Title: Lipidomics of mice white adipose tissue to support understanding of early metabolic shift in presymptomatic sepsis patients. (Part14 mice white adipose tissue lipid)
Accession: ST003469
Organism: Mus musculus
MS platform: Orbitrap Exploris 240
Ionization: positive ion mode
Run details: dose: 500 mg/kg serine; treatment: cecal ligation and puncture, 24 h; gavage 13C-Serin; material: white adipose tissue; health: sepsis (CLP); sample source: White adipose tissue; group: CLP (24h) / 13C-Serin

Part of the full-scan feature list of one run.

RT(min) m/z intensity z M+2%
10.49 482.405 3.4e5 - -
10.50 876.267 3.3e6 - -
10.50 877.268 3.0e6 1 56
10.50 855.149 2.9e6 - -
10.50 840.217 2.3e6 - -
10.50 857.148 1.9e6 1 -
10.50 1105.172 1.6e6 - -
10.50 891.283 1.3e6 - -
10.50 1162.231 1.1e6 - -
10.50 982.313 9.5e5 - -
10.50 719.578 6.2e5 - -
10.50 801.161 5.7e5 1 -
10.50 596.223 3.5e5 - -
10.51 839.173 9.7e5 1 65
10.51 954.281 6.5e5 - -
10.51 1164.230 4.5e5 - -
10.52 927.252 1.2e6 1 -
10.52 744.260 1.1e6 1 58
10.53 856.150 2.2e6 - -
10.53 718.574 1.6e6 - -
10.53 859.147 8.8e5 - -
10.53 841.216 7.1e5 - -
10.54 890.282 1.9e6 - -
10.54 892.284 1.3e6 1 -
10.54 1007.286 1.0e6 - -
10.54 1024.303 9.8e5 - -
10.54 1002.179 6.8e5 - -
10.54 848.235 6.6e5 - -
10.54 250.325 4.8e5 - -
10.54 704.211 4.3e5 - -
10.54 250.318 3.6e5 - -
10.56 1025.301 2.2e6 - -
10.56 860.236 1.8e6 1 -
10.56 745.622 1.7e6 - -
10.56 983.265 7.5e5 - -
10.56 690.515 4.1e5 - -
10.57 355.070 3.0e6 - -
10.57 791.539 1.1e6 - -
10.57 1015.304 7.8e5 - -
10.57 227.451 7.2e5 - -
